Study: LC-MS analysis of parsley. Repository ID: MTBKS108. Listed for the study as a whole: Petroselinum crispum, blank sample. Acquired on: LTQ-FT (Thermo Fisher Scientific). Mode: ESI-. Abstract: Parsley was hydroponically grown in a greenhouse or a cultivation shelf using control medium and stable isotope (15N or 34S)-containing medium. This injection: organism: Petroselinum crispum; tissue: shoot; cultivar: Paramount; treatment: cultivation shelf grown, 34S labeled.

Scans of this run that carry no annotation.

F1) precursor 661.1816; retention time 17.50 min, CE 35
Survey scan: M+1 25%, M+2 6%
<pre>
403.2350 = 0.04
411.1466 = 0.05
435.1075 = 0.04
453.2832 = 0.07
471.2281 = 0.60
495.3942 = 0.04
513.3151 = 0.14
535.1533 = 0.03
567.2838 = 0.16
585.2383 = 0.43
601.3618 = 0.10
611.2631 = 0.03
619.3755 = 0.10
629.2400 = 1.00
643.2744 = 0.32
</pre>

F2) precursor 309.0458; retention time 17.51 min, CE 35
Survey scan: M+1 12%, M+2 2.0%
<pre>
114.9215 = 0.08
128.0892 = 0.06
129.0307 = 0.04
132.9231 = 1.00
142.9855 = 0.06
161.9655 = 0.05
174.9859 = 0.17
179.0235 = 0.12
254.1166 = 0.36
255.1155 = 0.09
272.1160 = 0.44
273.1456 = 0.13
290.1299 = 0.37
291.1195 = 0.20
</pre>

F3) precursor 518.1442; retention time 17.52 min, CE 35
<pre>
175.1733 = 0.29
235.8992 = 0.31
304.1814 = 0.33
324.1055 = 0.38
326.3244 = 0.39
381.1101 = 0.33
384.2352 = 0.43
414.1791 = 0.87
429.3047 = 0.72
431.8785 = 0.44
453.6902 = 0.37
474.1756 = 1.00
500.2859 = 0.31
</pre>

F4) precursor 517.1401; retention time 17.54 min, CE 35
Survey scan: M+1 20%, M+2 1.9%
<pre>
174.9971 = 1.00
307.1782 = 0.07
355.1904 = 0.29
358.2239 = 0.06
382.9836 = 0.28
389.0084 = 0.45
456.8915 = 0.37
472.8610 = 0.20
489.4293 = 0.08
499.0546 = 0.10
</pre>

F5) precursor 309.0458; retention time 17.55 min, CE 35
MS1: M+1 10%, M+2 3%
<pre>
114.9612 = 0.08
128.0153 = 0.04
129.1202 = 0.03
132.9129 = 1.00
142.9853 = 0.04
161.8351 = 0.03
175.0342 = 0.16
178.9523 = 0.08
180.0700 = 0.02
210.0738 = 0.03
254.0489 = 0.27
255.1319 = 0.11
272.0644 = 0.35
273.1452 = 0.15
289.9997 = 0.25
291.1175 = 0.20
</pre>

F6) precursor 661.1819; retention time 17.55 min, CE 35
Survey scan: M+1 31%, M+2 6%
<pre>
381.2808 = 0.02
411.2808 = 0.05
453.2010 = 0.07
471.2787 = 0.67
495.2823 = 0.06
513.3169 = 0.18
525.4300 = 0.02
567.2864 = 0.18
569.1368 = 0.03
585.3449 = 0.47
587.3723 = 0.04
601.2868 = 0.14
619.3514 = 0.11
628.7172 = 0.04
629.3370 = 1.00
642.7271 = 0.03
643.3439 = 0.22
</pre>

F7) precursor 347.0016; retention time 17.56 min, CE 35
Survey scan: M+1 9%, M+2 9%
<pre>
114.9351 = 0.04
132.9649 = 0.11
175.0508 = 1.00
</pre>

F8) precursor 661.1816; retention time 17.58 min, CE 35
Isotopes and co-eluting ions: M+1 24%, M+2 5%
<pre>
279.1480 = 0.02
381.1635 = 0.03
411.2714 = 0.04
429.2144 = 0.02
435.1841 = 0.05
453.3177 = 0.07
471.2346 = 0.65
495.2840 = 0.06
513.2132 = 0.21
535.3658 = 0.03
567.3994 = 0.16
569.1658 = 0.06
585.2203 = 0.42
601.2930 = 0.11
619.3907 = 0.14
629.2449 = 1.00
643.3378 = 0.29
</pre>

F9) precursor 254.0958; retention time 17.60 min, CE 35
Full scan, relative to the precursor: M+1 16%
<pre>
132.9782 = 0.41
152.1724 = 0.45
166.0261 = 0.17
168.9350 = 0.07
170.0410 = 0.24
170.8443 = 0.09
178.8311 = 0.37
179.9207 = 0.40
191.2378 = 0.19
208.1480 = 1.00
209.9581 = 0.93
236.0458 = 0.84
236.8885 = 0.12
</pre>

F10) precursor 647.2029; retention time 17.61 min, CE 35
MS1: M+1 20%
<pre>
245.0227 = 0.07
247.1009 = 0.03
265.1060 = 0.25
283.2471 = 0.07
340.1924 = 0.02
377.1322 = 0.03
379.3643 = 0.05
397.0505 = 0.10
415.3495 = 0.17
437.0352 = 0.03
439.2229 = 0.02
454.3795 = 0.06
471.7225 = 0.03
511.1988 = 0.10
514.3159 = 0.03
515.1055 = 0.07
529.2847 = 0.05
543.0189 = 0.03
568.5574 = 0.03
569.4553 = 0.08
573.3912 = 0.15
585.4341 = 0.03
586.2697 = 0.06
587.3898 = 0.68
597.2630 = 0.03
600.9373 = 0.03
605.3243 = 1.00
615.2943 = 0.35
</pre>

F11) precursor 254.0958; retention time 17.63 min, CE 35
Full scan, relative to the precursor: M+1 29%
<pre>
136.9547 = 0.27
148.1009 = 0.51
166.1502 = 0.33
168.2021 = 0.28
186.9362 = 0.20
210.1192 = 1.00
221.9500 = 0.10
235.7527 = 0.14
</pre>

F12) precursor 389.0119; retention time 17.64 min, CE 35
<pre>
115.0455 = 0.03
175.0436 = 1.00
341.3226 = 0.14
342.2347 = 0.53
343.1706 = 0.23
371.2547 = 0.05
</pre>

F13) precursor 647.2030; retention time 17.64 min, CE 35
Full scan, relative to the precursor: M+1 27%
<pre>
265.1648 = 0.24
283.2084 = 0.08
287.1902 = 0.04
295.0487 = 0.02
305.0447 = 0.03
317.1777 = 0.04
373.9490 = 0.05
379.1796 = 0.09
397.2033 = 0.09
415.3450 = 0.32
467.3953 = 0.03
471.1797 = 0.04
511.3485 = 0.05
513.0689 = 0.06
529.2322 = 0.10
555.3272 = 0.21
568.3003 = 0.03
573.3756 = 0.20
587.4084 = 0.96
605.3704 = 1.00
606.4644 = 0.03
615.3205 = 0.37
629.4649 = 0.04
</pre>

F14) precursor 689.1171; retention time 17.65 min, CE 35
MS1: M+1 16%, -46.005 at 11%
<pre>
248.0997 = 0.06
286.8469 = 0.22
323.3618 = 0.13
345.9785 = 0.34
347.2358 = 1.00
443.0120 = 0.09
513.0870 = 0.88
541.3364 = 0.04
543.0671 = 0.09
554.9970 = 0.05
560.2413 = 0.22
572.3234 = 0.09
601.0780 = 0.08
642.8906 = 0.09
670.1923 = 0.40
671.6370 = 0.05
</pre>

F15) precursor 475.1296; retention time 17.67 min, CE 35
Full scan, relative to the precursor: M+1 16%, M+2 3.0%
<pre>
133.0844 = 0.16
185.9929 = 0.10
214.9452 = 0.18
233.1998 = 0.35
245.1376 = 0.05
265.1010 = 0.08
269.2165 = 0.03
298.1279 = 0.27
299.1362 = 0.22
300.9156 = 0.04
303.0067 = 1.00
332.8531 = 0.04
343.9939 = 0.09
346.8722 = 0.21
359.1590 = 0.16
371.1217 = 0.52
376.9946 = 0.19
384.9865 = 0.08
387.1702 = 0.28
389.8614 = 0.08
427.9451 = 0.11
429.1532 = 0.52
454.9939 = 0.24
456.7290 = 0.48
457.4225 = 0.32
</pre>

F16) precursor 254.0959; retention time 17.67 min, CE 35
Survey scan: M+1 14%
<pre>
87.9866 = 0.70
169.2200 = 0.23
179.2104 = 0.72
181.7987 = 0.28
207.1612 = 0.73
208.1286 = 0.92
210.0176 = 1.00
235.9582 = 0.40
</pre>

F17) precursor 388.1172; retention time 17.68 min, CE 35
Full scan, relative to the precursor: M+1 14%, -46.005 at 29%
<pre>
341.2245 = 0.11
342.2325 = 1.00
</pre>

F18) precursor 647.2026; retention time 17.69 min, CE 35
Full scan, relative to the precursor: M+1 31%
<pre>
221.2108 = 0.06
245.0461 = 0.04
263.2129 = 0.03
265.0937 = 0.22
283.1155 = 0.13
305.0694 = 0.07
317.2919 = 0.04
340.0594 = 0.06
379.3889 = 0.05
397.2266 = 0.22
415.3438 = 0.39
421.0700 = 0.03
471.0763 = 0.20
511.2933 = 0.07
540.8391 = 0.04
549.1807 = 0.03
555.2538 = 0.10
556.8897 = 0.02
569.2202 = 0.10
573.4079 = 0.12
587.3044 = 0.76
605.2436 = 1.00
610.8814 = 0.07
615.2734 = 0.75
616.2819 = 0.04
629.2262 = 0.03
</pre>

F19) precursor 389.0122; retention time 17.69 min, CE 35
<pre>
175.0624 = 1.00
341.1519 = 0.07
342.1765 = 0.50
343.2070 = 0.24
</pre>

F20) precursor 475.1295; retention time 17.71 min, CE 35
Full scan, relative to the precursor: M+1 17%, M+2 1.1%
<pre>
133.0283 = 0.25
190.0746 = 0.31
300.8707 = 0.27
307.2797 = 0.38
322.2000 = 0.36
329.1186 = 0.27
335.0003 = 0.19
341.0656 = 0.59
345.3284 = 0.29
347.0081 = 0.09
357.9549 = 0.07
371.0474 = 0.59
375.2373 = 0.55
376.9906 = 0.32
385.2624 = 0.13
386.8446 = 0.07
391.1091 = 0.13
403.4774 = 0.17
413.2559 = 0.27
429.1234 = 0.18
439.2163 = 0.44
440.4400 = 0.15
457.1814 = 1.00
</pre>

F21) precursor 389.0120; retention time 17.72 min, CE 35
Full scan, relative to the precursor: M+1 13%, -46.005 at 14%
<pre>
175.0393 = 1.00
191.0482 = 0.03
341.2138 = 0.06
342.2389 = 0.50
343.1471 = 0.24
</pre>

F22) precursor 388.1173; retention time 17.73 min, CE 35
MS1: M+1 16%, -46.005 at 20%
<pre>
175.0640 = 0.03
341.2738 = 0.17
342.1827 = 1.00
</pre>

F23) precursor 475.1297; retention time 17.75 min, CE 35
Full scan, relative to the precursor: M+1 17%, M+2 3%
<pre>
132.9857 = 0.15
175.1200 = 0.20
209.0458 = 0.05
260.9998 = 0.13
270.9468 = 0.36
283.3004 = 0.11
285.1017 = 0.12
298.9322 = 0.18
302.9974 = 0.42
313.0823 = 0.07
333.2055 = 0.46
341.1548 = 0.50
347.0296 = 0.08
370.9467 = 0.14
384.9098 = 1.00
393.0416 = 0.03
413.1826 = 0.18
428.7767 = 0.18
430.7355 = 0.19
439.0442 = 0.15
455.0409 = 0.17
456.1358 = 0.08
456.9773 = 0.30
</pre>

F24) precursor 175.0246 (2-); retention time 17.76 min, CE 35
<pre>
58.9339 = 0.02
70.9157 = 0.08
72.9252 = 0.02
84.9881 = 0.05
101.0137 = 0.03
113.0277 = 0.08
114.9001 = 1.00
130.9122 = 0.04
</pre>

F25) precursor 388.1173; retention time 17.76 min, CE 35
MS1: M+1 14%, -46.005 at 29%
<pre>
341.2598 = 0.11
342.1756 = 1.00
</pre>

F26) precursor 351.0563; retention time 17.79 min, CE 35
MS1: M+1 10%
<pre>
174.9672 = 1.00
333.0543 = 0.02
</pre>

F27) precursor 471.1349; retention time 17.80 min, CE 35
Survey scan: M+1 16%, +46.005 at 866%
<pre>
295.0967 = 0.04
337.0000 = 0.06
341.1327 = 1.00
342.2464 = 0.02
366.9976 = 0.06
373.1416 = 0.03
387.1367 = 0.42
424.9678 = 0.95
426.3650 = 0.02
453.0471 = 0.02
</pre>

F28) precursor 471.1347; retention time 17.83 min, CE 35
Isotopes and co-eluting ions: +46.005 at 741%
<pre>
174.8979 = 0.08
295.1281 = 0.08
339.0723 = 0.02
341.1306 = 1.00
342.2977 = 0.03
367.2702 = 0.03
383.3128 = 0.05
387.1513 = 0.43
411.2661 = 0.03
425.0610 = 0.84
</pre>

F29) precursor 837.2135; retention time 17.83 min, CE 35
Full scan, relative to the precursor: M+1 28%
<pre>
494.9080 = 0.05
635.5320 = 1.00
662.2049 = 0.09
703.1605 = 0.08
711.7299 = 0.17
733.3271 = 0.18
789.2228 = 0.24
790.8745 = 0.20
</pre>

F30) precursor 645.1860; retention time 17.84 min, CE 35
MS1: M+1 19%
<pre>
200.9089 = 0.02
349.2922 = 0.03
380.9524 = 0.08
403.2178 = 0.03
421.1524 = 0.02
435.4565 = 0.03
453.2130 = 0.21
468.1800 = 0.03
469.1552 = 0.06
471.4069 = 0.02
513.2975 = 0.49
524.9912 = 0.03
535.2557 = 0.04
553.2603 = 0.05
567.2701 = 0.36
585.3112 = 1.00
603.4328 = 0.12
627.0215 = 0.03
</pre>

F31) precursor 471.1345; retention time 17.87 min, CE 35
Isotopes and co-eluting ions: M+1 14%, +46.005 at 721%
<pre>
175.0157 = 0.08
190.8573 = 0.02
221.1217 = 0.02
295.0363 = 0.02
341.1366 = 1.00
342.1665 = 0.03
387.1399 = 0.62
425.0389 = 0.91
453.2508 = 0.03
</pre>

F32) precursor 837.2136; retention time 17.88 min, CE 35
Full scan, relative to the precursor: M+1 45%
<pre>
699.1268 = 0.22
706.5066 = 0.62
738.9672 = 0.23
776.4841 = 1.00
806.7371 = 0.35
</pre>

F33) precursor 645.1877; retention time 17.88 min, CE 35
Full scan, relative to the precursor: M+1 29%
<pre>
321.0271 = 0.02
381.1196 = 0.06
435.1432 = 0.03
453.3319 = 0.09
469.0701 = 0.02
481.0977 = 0.03
513.2884 = 0.48
515.0497 = 0.04
553.2300 = 0.02
567.3064 = 0.21
585.3185 = 1.00
603.3361 = 0.05
</pre>

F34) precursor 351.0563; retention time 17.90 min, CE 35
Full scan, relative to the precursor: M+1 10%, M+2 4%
<pre>
162.9457 = 0.04
170.9390 = 0.05
175.0126 = 0.97
176.0901 = 0.74
209.0990 = 0.03
214.0166 = 0.02
235.0681 = 0.02
236.0233 = 0.03
262.1294 = 0.05
280.0579 = 0.02
305.9265 = 0.03
308.0851 = 1.00
309.0802 = 0.07
331.8352 = 0.06
334.1360 = 0.04
</pre>

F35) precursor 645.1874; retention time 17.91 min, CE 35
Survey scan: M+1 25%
<pre>
381.2133 = 0.06
435.3344 = 0.06
453.2531 = 0.13
470.9969 = 0.04
495.2108 = 0.03
513.2641 = 0.52
525.1628 = 0.03
535.0065 = 0.03
552.9911 = 0.05
567.2700 = 0.26
585.2747 = 1.00
595.5457 = 0.03
603.3876 = 0.10
613.3834 = 0.04
</pre>

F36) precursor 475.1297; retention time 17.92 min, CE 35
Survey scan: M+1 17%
<pre>
175.0747 = 0.35
267.9004 = 0.23
269.2218 = 0.38
300.0918 = 0.93
330.1044 = 0.72
330.8765 = 0.42
332.9981 = 0.39
342.2223 = 0.25
346.1356 = 0.63
347.0399 = 1.00
385.9547 = 0.30
414.1267 = 0.37
431.9915 = 0.34
458.0397 = 0.67
</pre>

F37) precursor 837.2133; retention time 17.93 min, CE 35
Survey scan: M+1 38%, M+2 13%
<pre>
455.0618 = 1.00
603.0004 = 0.57
662.8982 = 0.62
699.2830 = 0.88
</pre>

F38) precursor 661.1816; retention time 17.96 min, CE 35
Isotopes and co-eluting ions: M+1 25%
<pre>
381.2243 = 0.06
430.2349 = 0.02
453.1821 = 0.07
454.1597 = 0.07
471.2469 = 0.36
472.2874 = 0.52
495.0381 = 0.03
496.2477 = 0.02
513.1906 = 0.05
514.2941 = 0.12
567.5789 = 0.06
568.3038 = 0.10
570.2645 = 0.04
572.1075 = 0.02
585.3427 = 0.21
586.2894 = 0.34
587.4519 = 0.03
588.3022 = 0.02
602.3394 = 0.09
611.2719 = 0.02
612.0543 = 0.02
618.3787 = 0.02
620.3337 = 0.12
629.2092 = 0.26
630.3502 = 1.00
643.2662 = 0.07
644.3094 = 0.34
</pre>

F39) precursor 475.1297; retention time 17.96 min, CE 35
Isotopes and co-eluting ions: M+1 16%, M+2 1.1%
<pre>
133.0444 = 0.08
204.1324 = 0.09
264.2840 = 0.05
299.1660 = 0.07
300.2684 = 0.10
341.4046 = 0.20
342.2306 = 0.29
346.1254 = 0.24
348.1710 = 0.06
430.3004 = 0.16
431.8976 = 0.24
440.4090 = 0.11
444.1798 = 0.26
457.9997 = 1.00
</pre>

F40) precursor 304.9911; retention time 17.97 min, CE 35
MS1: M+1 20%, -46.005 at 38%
<pre>
114.9588 = 0.08
133.0204 = 1.00
245.0215 = 0.03
259.1151 = 0.06
287.1336 = 0.03
</pre>

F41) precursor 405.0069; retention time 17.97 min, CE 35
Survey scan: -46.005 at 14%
<pre>
172.8778 = 0.05
175.0133 = 0.26
190.9213 = 1.00
228.9997 = 0.05
327.0428 = 0.03
341.0106 = 0.02
345.0545 = 0.24
356.9244 = 0.03
358.9131 = 0.02
</pre>

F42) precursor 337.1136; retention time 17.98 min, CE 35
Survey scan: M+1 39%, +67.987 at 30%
<pre>
128.9669 = 1.00
175.0490 = 0.06
192.8729 = 0.03
209.1616 = 0.03
216.9793 = 0.04
236.9313 = 0.18
274.8184 = 0.09
277.2411 = 0.12
291.0428 = 0.07
292.9794 = 0.07
293.7645 = 0.05
303.0793 = 0.03
319.2095 = 0.71
</pre>

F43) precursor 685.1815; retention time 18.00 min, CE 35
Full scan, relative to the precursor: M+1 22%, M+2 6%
<pre>
303.1539 = 0.04
321.1478 = 0.09
343.1815 = 0.06
345.0586 = 0.06
521.3083 = 0.25
539.2910 = 0.06
581.3174 = 0.18
625.2988 = 0.17
667.1341 = 1.00
</pre>

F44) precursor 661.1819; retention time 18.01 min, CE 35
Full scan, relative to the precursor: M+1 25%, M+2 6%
<pre>
411.2990 = 0.03
412.2488 = 0.03
429.2183 = 0.02
453.2147 = 0.11
454.3159 = 0.05
471.2612 = 0.44
472.3013 = 0.48
485.8945 = 0.03
495.4252 = 0.03
513.2350 = 0.09
514.2039 = 0.08
567.3661 = 0.04
568.3857 = 0.15
585.3052 = 0.24
586.3419 = 0.34
588.4727 = 0.03
601.4177 = 0.05
602.3448 = 0.14
612.3030 = 0.02
618.3497 = 0.03
619.2741 = 0.10
620.2898 = 0.13
629.3381 = 0.63
630.2949 = 1.00
643.2830 = 0.13
644.2835 = 0.19
</pre>

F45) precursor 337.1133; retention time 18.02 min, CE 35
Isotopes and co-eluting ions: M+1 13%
<pre>
99.0646 = 0.03
128.9993 = 1.00
165.0226 = 0.03
166.8860 = 0.03
192.9088 = 0.04
209.2345 = 0.14
217.2328 = 0.04
245.1042 = 0.05
277.2179 = 0.19
291.1210 = 0.33
293.2871 = 0.03
309.1339 = 0.03
319.2281 = 0.39
320.1309 = 0.05
</pre>

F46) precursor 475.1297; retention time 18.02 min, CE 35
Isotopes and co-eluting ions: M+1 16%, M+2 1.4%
<pre>
202.8446 = 0.17
240.0994 = 0.15
300.1570 = 1.00
304.0685 = 0.08
342.1255 = 0.05
347.1163 = 0.21
347.8957 = 0.22
356.7284 = 0.56
385.3704 = 0.11
414.3139 = 0.04
424.2958 = 0.12
429.1716 = 0.06
429.8136 = 0.40
457.9804 = 0.46
</pre>

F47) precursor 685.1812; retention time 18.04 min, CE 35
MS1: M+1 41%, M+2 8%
<pre>
303.0958 = 0.06
321.3332 = 0.03
342.9502 = 0.06
345.0504 = 0.06
363.0591 = 0.04
521.2128 = 0.21
539.1788 = 0.07
581.3065 = 0.14
625.3674 = 0.18
667.1995 = 1.00
</pre>

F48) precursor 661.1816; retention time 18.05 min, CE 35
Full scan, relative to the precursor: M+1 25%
<pre>
411.3286 = 0.04
435.1519 = 0.03
436.0695 = 0.03
453.1481 = 0.08
454.3893 = 0.04
471.1812 = 0.89
472.3287 = 0.47
475.2826 = 0.03
495.1576 = 0.06
496.0839 = 0.04
513.2440 = 0.12
514.3187 = 0.15
550.1218 = 0.04
567.3412 = 0.08
568.2314 = 0.10
585.3452 = 0.35
586.2973 = 0.25
601.3464 = 0.11
602.3517 = 0.06
611.4443 = 0.04
612.2465 = 0.04
618.8432 = 0.04
619.7010 = 0.12
620.4117 = 0.05
629.2405 = 0.85
630.2791 = 1.00
643.2614 = 0.25
644.3336 = 0.28
</pre>

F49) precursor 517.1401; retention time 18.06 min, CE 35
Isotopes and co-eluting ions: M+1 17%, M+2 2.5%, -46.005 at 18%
<pre>
175.0532 = 1.00
334.3185 = 0.11
350.1517 = 0.29
420.0587 = 0.18
429.3740 = 0.16
430.0339 = 0.40
433.1475 = 0.90
472.0118 = 0.31
</pre>

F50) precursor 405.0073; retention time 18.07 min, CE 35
<pre>
175.0447 = 0.38
191.0638 = 1.00
228.9950 = 0.06
301.1390 = 0.02
302.9960 = 0.06
330.9887 = 0.03
343.0320 = 0.04
344.9918 = 0.15
358.9376 = 0.04
361.2424 = 0.02
386.8706 = 0.06
</pre>

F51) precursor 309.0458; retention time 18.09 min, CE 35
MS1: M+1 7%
<pre>
114.8843 = 0.06
129.0049 = 0.11
132.9931 = 1.00
175.0544 = 0.17
254.0963 = 0.02
263.0067 = 0.03
272.1664 = 0.03
291.0492 = 0.04
</pre>
